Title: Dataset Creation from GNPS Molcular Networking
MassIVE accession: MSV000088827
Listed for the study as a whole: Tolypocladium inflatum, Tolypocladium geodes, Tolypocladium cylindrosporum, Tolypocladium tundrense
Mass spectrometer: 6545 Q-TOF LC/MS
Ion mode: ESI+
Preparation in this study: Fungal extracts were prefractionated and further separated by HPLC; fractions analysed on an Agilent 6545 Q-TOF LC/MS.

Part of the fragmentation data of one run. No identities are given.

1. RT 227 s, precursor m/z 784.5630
158.9629|11.2;184.1414|18.1;187.1440|14.3;221.0974|10.7;259.1177|13.8;300.2108|15.2;328.2200|19.9;329.2212|12.6;397.2846|38.8;413.3062|15.5;423.2964|17.5;441.3094|27.8;442.3051|61.3;463.3228|13.7;498.3595|16.7;526.3563|36.6;527.3604|33.4;584.4086|18.9;593.3982|30.0;611.4089|15.5;613.4191|19.8;784.5618|100.0

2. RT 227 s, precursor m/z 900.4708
718.8580|17.1;723.2839|7.1;787.2912|6.2;797.7587|5.2;861.5059|9.5;900.4738|100.0

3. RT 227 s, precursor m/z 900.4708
475.2566|10.1;648.3046|10.7;737.8561|3.1;786.0355|11.5;786.3892|13.3;787.3991|6.8;815.3297|8.3;815.8312|20.3;882.4595|2.5;900.4758|100.0

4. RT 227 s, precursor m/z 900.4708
98.0603|21.1;174.0686|12.0;290.1108|7.7;420.2145|6.6;422.2035|11.0;428.2091|8.9;498.2354|21.1;572.2655|18.7;575.2966|15.1;576.3027|10.0;592.2881|6.2;649.3062|20.2;705.3652|11.3;744.3295|6.6;786.3881|26.8;787.3909|37.3;788.4115|100.0;789.4085|6.6;790.4150|10.8;858.5706|12.7;879.4870|10.9;900.4716|17.5

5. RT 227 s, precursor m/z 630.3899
123.0836|11.0;167.0815|5.6;196.1021|7.4;251.1431|13.3;338.1908|8.1;390.8145|8.3;397.8047|26.2;434.3389|7.1;501.2968|16.7;533.3060|18.2;630.3935|100.0

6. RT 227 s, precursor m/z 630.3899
154.0847|14.3;162.0731|30.7;185.7970|15.3;218.0647|53.0;232.1052|52.4;282.1046|29.1;291.2136|27.4;299.2073|100.0;305.9732|59.9;306.1773|16.8;343.2131|14.7;391.2475|25.4;427.1690|62.5;459.2961|17.9;473.3258|43.4;484.2042|28.0;506.3264|5.0;530.4366|17.6;540.7145|46.4;545.3316|25.4;603.3833|22.4;630.3889|14.8

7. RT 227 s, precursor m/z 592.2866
441.7325|13.5;472.1701|26.1;504.7993|31.5;526.7304|14.8;576.6878|19.1;582.8030|19.3;592.2874|100.0

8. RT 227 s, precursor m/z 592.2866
284.8518|100.0;305.8417|40.4;327.1967|88.2;392.1691|35.9;392.1965|6.4;393.3261|33.8;506.2500|35.9;520.2419|12.4;521.2357|60.4;576.2861|40.1;592.2837|79.9

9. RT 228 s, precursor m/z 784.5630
221.0802|1.7;227.1235|4.0;328.2202|3.2;329.2207|3.0;385.2802|2.2;435.7160|1.7;523.2661|4.3;712.4990|0.5;757.4677|1.1;767.5654|3.7;784.5585|100.0

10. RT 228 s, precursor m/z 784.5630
58.0646|20.8;102.0896|15.7;197.1634|12.9;215.1367|22.8;259.2106|42.9;271.1088|12.6;328.2248|45.6;356.2535|19.0;441.3118|15.1;455.3042|22.1;457.3459|14.2;498.3709|12.6;499.3277|11.9;508.3465|35.4;511.1971|22.7;511.2373|13.3;526.3556|37.1;672.3877|16.1;739.4991|20.1;740.5055|30.6;756.2819|11.5;784.5628|100.0

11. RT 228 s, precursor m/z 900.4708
393.1495|1.4;744.2618|2.8;768.3825|2.9;786.3846|1.5;806.4293|4.4;845.9300|14.0;871.1804|6.9;882.7220|6.8;900.4705|100.0

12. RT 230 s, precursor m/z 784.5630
83.0486|11.7;112.0765|5.5;174.1565|7.9;269.1135|3.7;287.1301|3.0;310.2059|8.9;328.2261|3.9;397.2845|1.5;484.3130|1.8;549.2568|3.0;682.3538|0.7;727.8303|16.7;733.8359|9.2;733.8988|1.0;734.5956|0.9;742.3215|1.5;764.3432|5.5;768.4901|2.5;768.5767|2.0;784.5644|100.0

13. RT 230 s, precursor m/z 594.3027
87.0458|8.9;351.1779|5.6;384.1456|53.0;460.8663|11.0;464.9478|8.7;510.2951|13.2;529.2061|10.4;537.9953|29.5;550.7457|10.6;576.2444|9.4;576.3088|9.9;577.3773|35.4;594.3022|100.0

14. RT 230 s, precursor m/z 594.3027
218.1383|5.7;261.1187|7.1;288.1896|9.3;365.2833|13.8;416.2490|4.9;446.1977|8.6;458.8097|5.6;469.2219|12.5;576.2777|3.7;594.3040|100.0

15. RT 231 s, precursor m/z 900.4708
629.1106|6.8;648.3446|20.5;650.3248|2.7;861.6617|7.1;886.3561|12.4;900.4700|100.0

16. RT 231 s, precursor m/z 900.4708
134.1015|16.7;516.1917|2.2;632.7532|3.4;642.3696|10.7;720.2933|3.2;772.6753|3.0;786.3874|9.5;787.4088|0.7;788.2470|2.5;788.4492|0.8;789.3986|5.3;790.4243|10.0;811.4105|3.7;832.2687|2.8;855.4042|5.9;900.4683|100.0

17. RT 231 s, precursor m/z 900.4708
70.0666|13.1;182.0962|36.5;207.1031|38.1;277.0851|23.7;318.1450|21.0;319.1532|21.8;375.1804|15.4;416.1995|37.3;429.2237|13.1;444.2339|15.6;497.1690|13.4;558.2919|13.2;574.2858|100.0;650.3139|15.8;668.3173|18.2;669.8746|38.5;768.3756|13.9;786.3893|70.0;787.4009|42.5;788.3953|80.1;789.3915|30.4;900.4751|24.2

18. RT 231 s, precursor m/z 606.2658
196.1215|17.0;401.3821|17.4;471.2641|6.6;576.6195|10.4;578.2736|5.0;580.3217|14.3;599.1235|4.1;606.2667|100.0

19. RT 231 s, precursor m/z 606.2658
95.0470|13.1;211.1301|19.9;253.1102|11.5;309.1720|35.5;322.1693|17.6;333.2118|17.1;382.2792|31.9;405.1784|14.1;421.0907|31.7;427.2120|11.2;437.1578|9.4;448.1753|18.4;450.1917|7.6;463.2601|41.7;525.2294|20.1;572.2487|31.9;573.3195|57.2;589.9724|11.0;590.2640|100.0;590.5296|10.7;591.2729|8.9;606.2725|21.4

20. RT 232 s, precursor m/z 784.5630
259.2079|7.7;457.3458|10.8;458.3535|4.6;482.3347|1.2;498.3573|5.2;524.3000|3.3;526.3549|1.9;611.4105|2.2;612.4088|0.8;682.3591|4.0;683.3618|2.8;697.2845|1.3;738.3607|7.6;746.7479|7.7;760.4773|1.5;768.5595|11.8;777.2559|6.7;784.5653|100.0

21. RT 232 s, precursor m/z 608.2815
105.1068|23.0;342.2032|6.6;389.0784|4.0;525.2334|29.4;585.7562|23.5;590.3159|8.5;592.2789|9.7;594.2771|22.8;608.2792|100.0

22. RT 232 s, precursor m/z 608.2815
71.9818|49.6;215.1410|11.2;222.1809|7.7;225.0866|31.3;251.2461|23.0;254.1065|9.0;258.1461|10.9;264.1629|9.1;268.0922|33.9;299.1107|8.9;324.1189|27.7;389.1538|24.8;427.2462|6.6;449.3190|4.1;487.3006|15.9;507.2479|30.8;540.2112|10.5;577.2698|24.3;590.2678|8.3;591.2814|7.1;593.2858|9.3;608.2828|100.0

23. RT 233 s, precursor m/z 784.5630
215.1359|3.3;266.1522|12.2;275.2027|8.6;328.2137|5.3;508.3501|3.1;592.7695|2.8;664.3380|3.9;682.3455|4.8;683.3968|2.0;722.0759|2.2;740.5038|9.5;740.6354|2.8;768.5563|3.4;770.0954|8.4;784.5615|100.0

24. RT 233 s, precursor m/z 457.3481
80.9482|20.9;135.0749|15.2;299.2124|5.9;342.2170|10.9;357.8051|5.5;367.2538|14.4;367.7702|8.6;369.1267|7.6;405.7391|18.7;405.7856|1.1;412.2949|50.3;440.2876|8.0;457.3481|100.0

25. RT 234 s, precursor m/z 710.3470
343.8710|14.5;681.8481|8.3;691.8270|9.7;697.6159|5.9;705.2914|5.0;710.3508|100.0

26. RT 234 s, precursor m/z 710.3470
81.0311|100.0;84.0804|75.0;113.0497|23.9;133.0636|71.8;141.0501|46.7;152.0683|18.0;271.1130|46.1;417.2261|58.8;446.1315|28.2;471.2088|27.7;616.3283|36.3;692.3481|25.8

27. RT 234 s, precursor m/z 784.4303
89.0588|61.5;328.2144|100.0;385.2427|17.6;441.2988|50.1;457.3452|41.2;508.3436|20.8;509.1431|52.1;525.9169|47.4;578.3153|55.9;682.4083|27.4;683.3532|49.7;683.9615|31.4;739.4872|17.7;767.5756|21.9;768.5670|54.9;778.0172|49.1

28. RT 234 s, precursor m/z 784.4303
86.0951|22.2;102.0897|10.4;113.0777|14.3;174.1577|16.4;187.1415|15.3;215.1384|61.7;228.1353|12.4;229.1205|16.7;299.2071|11.6;314.2083|20.4;328.2206|100.0;344.2628|11.4;345.2733|10.4;397.2796|19.1;441.3032|62.1;457.3456|13.1;498.3257|12.3;526.3557|34.7;527.3641|29.1;739.5022|25.3;766.4287|9.8;784.4320|34.2

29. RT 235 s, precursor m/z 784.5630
129.1003|6.1;215.1369|5.3;312.2215|7.5;344.2633|1.8;395.2659|7.2;414.2845|1.0;457.3445|2.1;526.3585|14.0;593.3882|5.4;687.3831|2.4;694.6957|7.6;712.2738|5.8;749.2795|3.4;766.5541|5.2;766.9606|1.6;768.6941|1.0;784.5605|100.0

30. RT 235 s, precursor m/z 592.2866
264.1652|24.3;270.1089|9.9;281.9752|9.8;416.8024|19.7;486.7561|8.9;492.1996|3.3;520.2260|6.3;523.7988|6.1;525.3716|5.8;529.7567|4.5;575.3055|2.3;592.2874|100.0

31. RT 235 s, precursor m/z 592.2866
133.0871|7.9;211.1819|78.2;276.8831|69.4;347.0222|8.2;521.1221|45.1;592.2825|100.0

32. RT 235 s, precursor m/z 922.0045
482.2050|2.2;788.9641|11.8;856.0450|9.1;922.0062|100.0

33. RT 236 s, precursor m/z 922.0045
248.9118|16.1;453.9488|7.9;481.3203|10.0;543.9438|7.5;677.9744|13.9;692.3394|11.9;789.9841|21.8;839.5247|2.7;850.5253|8.4;912.7379|11.4;922.0079|100.0

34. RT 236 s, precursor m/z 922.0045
145.0599|59.6;208.1199|49.0;236.9596|11.1;273.1136|11.9;291.9323|58.3;329.1772|49.3;431.9498|42.1;453.9420|19.1;565.9551|20.6;636.9590|18.4;655.9742|17.9;676.1862|18.1;678.9728|69.6;679.9565|24.0;719.1959|10.0;728.3409|48.0;760.3563|32.6;782.8942|14.3;789.9854|78.9;808.0086|10.3;861.4336|7.8;922.0081|100.0

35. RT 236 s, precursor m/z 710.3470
168.0603|10.3;622.3873|6.7;647.8151|5.5;694.3795|2.8;696.7040|22.2;696.9148|15.7;701.2152|24.5;703.3083|6.3;710.3432|100.0

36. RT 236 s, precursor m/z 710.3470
86.0960|43.8;135.0410|13.7;141.0519|10.6;271.1127|13.9;435.2313|8.5;461.2246|25.0;462.2269|41.7;462.2476|33.0;466.2296|24.4;481.2463|19.6;506.2142|19.6;591.3087|20.6;612.2855|7.9;686.4175|14.3;694.3817|11.0;710.3526|100.0

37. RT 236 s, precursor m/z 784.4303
318.1743|33.1;328.2203|21.2;441.3090|6.2;480.3144|5.2;526.3708|12.4;664.3323|21.5;734.7300|84.1;739.5014|21.3;741.3451|26.4;766.5497|14.3;767.4296|12.9;784.4375|100.0

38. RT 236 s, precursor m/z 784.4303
59.0689|24.8;73.0384|27.0;143.0791|39.5;151.1098|28.4;174.1591|34.7;187.1436|29.6;204.1682|42.9;215.1396|55.9;260.2135|36.9;328.2224|100.0;341.2170|38.5;366.1772|30.0;397.2785|39.3;400.2285|40.5;441.3019|24.1;457.3488|36.1;481.3126|22.7;526.3549|36.9;682.3607|19.7;689.8118|23.5;739.5103|50.5;784.4333|69.8

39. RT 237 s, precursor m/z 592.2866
105.1136|10.5;105.1254|1.4;356.8592|6.0;372.2716|4.0;493.2654|4.7;505.8220|11.4;524.2440|2.1;548.2405|9.3;592.2862|100.0

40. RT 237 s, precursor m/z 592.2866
86.0952|71.4;113.0608|55.5;160.1197|10.8;295.1665|3.8;309.2557|40.6;381.3171|51.1;409.2495|59.1;416.1808|57.1;447.2346|17.7;507.1677|17.0;520.2336|16.3;533.2485|27.2;548.3796|100.0;592.2883|96.7

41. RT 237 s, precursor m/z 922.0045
655.9716|9.0;914.7510|13.5;922.0054|100.0

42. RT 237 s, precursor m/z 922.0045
453.9412|17.7;617.4814|3.9;770.0351|3.1;776.7462|5.7;914.4882|10.3;922.0084|100.0

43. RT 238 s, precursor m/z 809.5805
199.1543|17.9;328.2201|48.0;340.2203|44.2;453.3061|25.3;611.4087|7.1;612.4144|11.8;642.1797|5.0;783.5510|32.5;809.5820|100.0

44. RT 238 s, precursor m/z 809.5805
271.2378|19.3;328.2237|21.1;329.2327|13.7;353.2386|12.1;354.2433|11.8;385.2475|15.0;413.4332|3.7;441.3017|26.6;466.3261|19.1;467.3273|11.6;498.3192|27.2;510.3590|13.0;526.3583|5.3;551.3798|23.2;637.4297|9.5;678.3384|2.8;764.6523|7.9;765.5155|4.5;809.5793|100.0

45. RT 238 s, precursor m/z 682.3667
283.1382|9.8;407.0482|12.6;419.2826|16.3;580.2889|5.4;637.4224|41.3;682.3677|100.0

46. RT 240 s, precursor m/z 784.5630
214.1508|10.7;328.2194|1.8;366.0954|2.9;423.2975|3.6;593.4042|2.4;596.6426|2.6;747.1667|4.4;757.4409|1.1;759.4602|1.7;784.5647|100.0

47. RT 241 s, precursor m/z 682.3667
130.0635|12.8;203.1063|2.9;217.1189|10.4;304.2183|0.8;414.2100|7.2;414.2662|0.5;491.2207|2.3;502.2733|7.9;567.2765|8.4;569.3594|14.2;569.4078|1.5;579.3140|6.4;583.3651|3.9;598.1132|2.2;598.3156|3.0;682.3652|100.0

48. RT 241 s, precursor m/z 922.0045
877.6005|9.9;886.6962|4.9;922.0036|100.0

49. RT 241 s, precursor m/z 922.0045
392.9542|2.9;408.2339|3.2;446.7865|1.1;449.9508|18.5;655.9897|1.8;678.9611|14.7;783.4399|4.7;790.0042|2.6;797.3760|1.8;907.5887|5.2;922.0048|100.0

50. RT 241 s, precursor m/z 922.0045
106.9497|49.2;215.1095|4.7;238.9534|14.7;341.9295|5.4;345.0828|3.2;403.9492|16.9;454.9327|19.8;459.2266|15.2;637.9694|13.0;677.9675|20.4;688.2669|5.4;769.9828|6.2;789.9803|21.7;791.0014|13.3;801.9169|26.3;922.0049|100.0

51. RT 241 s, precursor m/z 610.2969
347.1838|11.3;412.9375|6.2;443.9987|7.9;534.9765|11.7;592.2875|19.7;593.2858|23.0;593.3543|36.9;594.2990|22.8;610.2938|100.0

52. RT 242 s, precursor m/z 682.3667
115.0845|4.0;318.1369|2.5;478.2613|6.7;580.2983|6.8;597.7208|3.7;599.3273|4.0;625.2743|3.3;664.3507|12.6;665.7349|1.0;674.3730|5.4;675.8058|1.9;679.7167|17.6;682.3669|100.0

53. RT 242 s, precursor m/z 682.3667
97.0641|27.4;100.1108|11.9;120.0796|13.7;134.0568|33.2;139.1094|20.8;147.0927|21.9;162.0884|20.1;178.0870|23.5;230.1264|50.3;249.1512|13.2;253.1280|19.8;269.1324|30.9;338.1719|36.2;468.2434|15.1;477.2364|33.4;552.3024|20.2;571.2170|18.6;579.3011|32.5;581.2985|23.4;597.3059|15.7;665.3345|23.3;682.3730|100.0

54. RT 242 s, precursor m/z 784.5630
328.2194|0.9;329.2244|6.8;413.2742|2.7;613.1341|1.5;613.3952|2.6;698.2763|2.2;716.6978|1.8;777.7240|1.9;784.5652|100.0

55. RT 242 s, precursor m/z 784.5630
115.0872|22.0;215.1360|25.4;259.2082|76.5;299.2039|39.6;329.2254|23.8;395.2646|32.5;396.2079|28.6;412.2180|17.0;423.2929|41.6;426.2993|15.7;436.2437|20.6;442.3048|25.3;457.3539|21.2;508.3515|23.8;526.3569|100.0;591.3065|26.8;593.3973|21.6;611.4148|26.8;613.3115|29.3;696.2493|28.5;739.5098|15.2;784.5640|92.4

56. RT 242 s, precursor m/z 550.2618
64.9771|2.9;188.0896|11.1;230.1528|8.5;241.1199|12.0;295.1617|18.5;306.1775|14.7;357.1663|5.2;455.7659|6.2;477.7332|12.7;484.8107|4.7;509.7878|8.6;522.2631|5.1;527.6203|8.3;534.2528|9.5;550.2595|100.0

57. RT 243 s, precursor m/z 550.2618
72.0499|49.4;112.0461|22.8;126.0895|28.2;147.0537|22.4;174.0203|25.5;193.1005|55.2;213.1070|41.1;274.1133|18.4;280.1189|51.5;291.1511|17.7;334.7806|53.7;344.7667|34.7;393.1895|57.5;453.1996|23.2;478.2456|42.3;480.2518|31.4;488.2204|28.1;506.2473|31.0;522.2669|40.1;527.3466|46.9;533.2506|45.9;550.2616|100.0

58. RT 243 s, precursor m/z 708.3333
253.1049|24.4;298.1496|22.6;459.1968|23.2;501.0896|15.1;575.7374|33.0;635.3898|33.2;643.3594|76.0;662.1634|35.5;664.2839|14.6;693.7151|14.0;708.3339|100.0

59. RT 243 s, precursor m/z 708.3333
69.0677|16.0;86.0957|17.1;96.9180|6.0;119.0842|13.5;182.0553|5.6;271.1134|100.0;272.1174|15.5;278.1443|14.6;282.9686|12.6;337.1880|8.9;347.1902|8.1;388.1687|18.4;390.1622|6.2;431.1047|10.3;434.2259|13.6;452.7041|6.7;462.2191|26.2;463.6768|7.6;503.1918|12.9;572.2644|7.6;594.2638|11.7;708.3307|16.2

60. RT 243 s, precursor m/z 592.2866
265.0822|24.1;343.2073|24.1;460.2046|66.5;478.2679|25.3;505.7305|94.2;524.7769|55.5;556.2609|20.6;568.3280|34.2;574.2693|70.7;575.3521|6.5;592.2858|100.0

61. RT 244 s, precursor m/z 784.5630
215.1359|2.9;441.3074|3.9;458.3550|2.8;569.2265|2.2;569.4326|1.7;700.0780|5.5;714.4980|3.1;719.3665|2.0;736.9688|3.7;757.4509|3.7;762.4833|3.8;767.5933|2.4;784.5631|100.0

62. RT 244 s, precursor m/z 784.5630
139.1086|25.7;174.1578|48.9;187.1406|25.2;214.1178|18.9;215.1369|100.0;216.1422|43.5;255.1667|33.6;260.2152|21.3;289.1036|23.2;328.2206|72.3;395.2715|24.5;412.2902|24.5;413.2768|22.1;426.2619|30.3;441.3052|53.3;456.2901|39.4;476.1580|22.2;498.3553|26.6;508.3438|32.3;526.3555|44.5;527.3610|26.2;784.5620|93.6

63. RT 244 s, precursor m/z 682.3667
210.1465|22.8;489.2740|2.3;656.3277|7.3;682.3707|100.0
